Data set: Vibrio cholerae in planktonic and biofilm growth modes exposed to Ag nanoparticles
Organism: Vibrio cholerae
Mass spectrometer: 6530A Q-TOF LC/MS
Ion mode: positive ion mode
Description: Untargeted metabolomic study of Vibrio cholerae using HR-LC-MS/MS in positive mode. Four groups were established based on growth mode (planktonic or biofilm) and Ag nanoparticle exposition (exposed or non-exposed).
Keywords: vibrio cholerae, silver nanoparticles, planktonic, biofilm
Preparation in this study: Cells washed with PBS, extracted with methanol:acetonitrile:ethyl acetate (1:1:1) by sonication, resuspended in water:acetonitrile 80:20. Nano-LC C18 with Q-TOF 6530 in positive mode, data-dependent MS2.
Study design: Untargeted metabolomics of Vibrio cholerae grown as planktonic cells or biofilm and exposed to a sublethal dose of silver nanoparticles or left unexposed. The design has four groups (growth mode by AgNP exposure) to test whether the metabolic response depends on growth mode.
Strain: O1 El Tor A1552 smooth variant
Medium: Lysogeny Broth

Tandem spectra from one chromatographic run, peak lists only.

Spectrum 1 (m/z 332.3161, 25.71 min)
55.055:99 57.071:355 70.067:439 88.076:782 102.092:306 118.085:153 132.107:129 187.125:38 270.276:950 271.205:45 304.014:68 314.299:98 332.315:1000

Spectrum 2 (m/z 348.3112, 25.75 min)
56.062:58 57.061:80 58.064:288 74.058:250 86.056:206 88.074:59 103.059:135 104.066:210 162.110:239 166.101:226 256.260:1000 274.232:68 330.303:162 348.312:793

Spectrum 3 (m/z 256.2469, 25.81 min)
67.055:90 69.069:180 71.087:68 74.061:325 81.071:224 83.084:139 85.106:157 88.076:1000 95.088:448 97.092:83 107.081:197 109.098:217 135.114:70 163.151:84

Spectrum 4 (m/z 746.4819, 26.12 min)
69.031:34 73.062:59 87.040:40 91.054:34 107.087:38 119.085:1000 129.053:80 133.065:158 135.082:379 147.061:81 268.254:41 649.437:97

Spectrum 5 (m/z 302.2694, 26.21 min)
81.066:33 83.082:78 85.107:31 88.074:462 100.073:41 106.086:1000 109.100:132 133.098:102 229.090:36 241.215:172

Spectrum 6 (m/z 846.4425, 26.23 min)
77.036:53 119.085:1000 135.079:303 147.060:169

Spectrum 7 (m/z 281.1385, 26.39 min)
67.061:193 79.055:51 83.054:51 84.077:119 91.055:135 95.089:175 101.059:59 105.071:94 119.077:162 133.061:1000

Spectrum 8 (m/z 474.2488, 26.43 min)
69.031:48 101.054:116 111.038:51 119.085:1000 215.124:107

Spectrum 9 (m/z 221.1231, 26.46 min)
57.071:1000 69.030:69 79.051:124 121.103:174 123.077:69 132.071:51 137.059:110 147.081:118 151.109:333 165.059:70 175.121:89 193.120:362 193.154:111

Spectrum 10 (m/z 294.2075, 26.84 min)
57.069:568 119.082:196 133.066:35 161.094:1000 165.056:409 165.102:35 175.106:93 179.095:35 202.129:52 203.101:211 221.122:929 221.920:42

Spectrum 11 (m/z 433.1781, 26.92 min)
62.998:66 69.031:79 78.992:88 107.086:112 115.052:43 119.085:1000 135.076:110

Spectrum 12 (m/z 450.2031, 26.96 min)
55.052:66 62.997:51 69.031:78 91.051:46 107.083:174 111.041:46 119.084:1000 133.064:95 135.080:234

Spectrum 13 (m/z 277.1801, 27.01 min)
57.070:746 133.096:82 135.113:40 159.081:105 161.094:437 175.108:79 179.103:334 183.123:139 198.130:50 235.171:1000 277.177:488

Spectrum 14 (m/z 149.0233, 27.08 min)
65.037:136 76.029:160 93.032:264 121.021:112 149.025:1000

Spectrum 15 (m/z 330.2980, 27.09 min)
57.011:64 70.060:184 71.086:128 88.074:344 91.053:1000 102.056:151 106.088:56 116.069:129 135.058:55 172.126:150 269.242:341

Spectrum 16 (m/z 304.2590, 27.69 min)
57.068:84 58.064:37 69.071:986 71.047:113 74.062:431 88.073:44 111.117:1000 118.082:127 122.082:36 185.121:97 212.238:132 256.265:194

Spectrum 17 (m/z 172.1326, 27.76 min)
55.051:56 66.048:92 67.054:1000 71.044:96 79.053:139 91.051:208 95.084:55 108.995:39 109.100:386 119.077:91 131.043:107 155.110:537

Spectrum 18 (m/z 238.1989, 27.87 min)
55.051:158 59.030:1000 67.055:139 73.045:856 83.084:228 85.047:47 115.092:738

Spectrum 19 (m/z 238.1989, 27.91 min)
55.054:203 59.031:613 73.047:1000 85.049:190 87.060:236 99.062:294 115.093:302 154.164:81 182.109:88 197.162:230

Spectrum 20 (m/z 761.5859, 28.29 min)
86.096:182 124.995:85 184.071:1000 185.077:237

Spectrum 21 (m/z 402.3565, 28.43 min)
57.072:33 71.087:282 81.071:125 102.088:41 283.261:1000 283.722:45 284.120:31 402.352:63

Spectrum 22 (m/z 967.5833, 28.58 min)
57.069:223 83.047:111 151.011:83 161.126:49 163.015:71 207.036:94 213.052:43 313.271:74 337.024:883 393.087:424 469.121:417 525.176:495 581.240:1000 637.301:50

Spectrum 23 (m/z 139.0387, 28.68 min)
65.038:183 93.033:71 121.029:1000 139.039:222

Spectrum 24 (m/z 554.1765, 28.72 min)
73.047:935 113.128:55 149.042:53 207.030:859 223.065:451 250.961:33 265.010:47 267.000:1000 281.051:556 282.204:32 341.016:100 355.070:390

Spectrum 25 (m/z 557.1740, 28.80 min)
73.046:1000 74.047:228 207.035:581 208.024:208 223.059:213 225.065:308 267.004:237 267.997:360 268.999:327 269.999:310 281.044:211 282.053:337 283.046:324 358.066:336

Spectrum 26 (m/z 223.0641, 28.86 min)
136.070:90 164.975:130 178.995:54 190.997:227 207.034:1000 223.061:226

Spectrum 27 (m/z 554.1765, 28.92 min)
73.047:819 147.062:52 207.033:365 221.082:43 223.064:333 265.014:67 267.000:382 281.049:1000 282.050:43 339.036:37 355.071:164

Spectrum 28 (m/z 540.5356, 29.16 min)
57.073:155 83.091:43 88.075:57 97.097:94 102.088:251 111.116:122 174.071:88 256.263:1000 284.292:246 311.295:691 340.336:111

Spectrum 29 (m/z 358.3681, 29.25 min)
70.064:81 71.084:88 106.084:172 340.358:102 340.929:54 341.383:40 358.369:1000

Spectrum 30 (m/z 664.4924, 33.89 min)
57.070:1000 67.054:526 69.068:152 71.086:805 81.070:539 93.066:92 95.086:583 97.098:83 109.099:503 111.113:161 153.124:113 254.259:99 285.252:121 313.268:293

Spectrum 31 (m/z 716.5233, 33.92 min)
55.056:639 67.053:489 69.073:495 81.070:621 83.086:1000 84.088:130 95.087:499 97.102:557 109.099:314 111.120:130 135.117:117 137.136:120 219.213:135 280.260:130

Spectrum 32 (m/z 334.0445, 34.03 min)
166.872:231 208.976:264 223.995:1000 234.987:111 247.961:55

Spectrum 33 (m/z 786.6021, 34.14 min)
86.094:208 124.995:106 184.074:1000
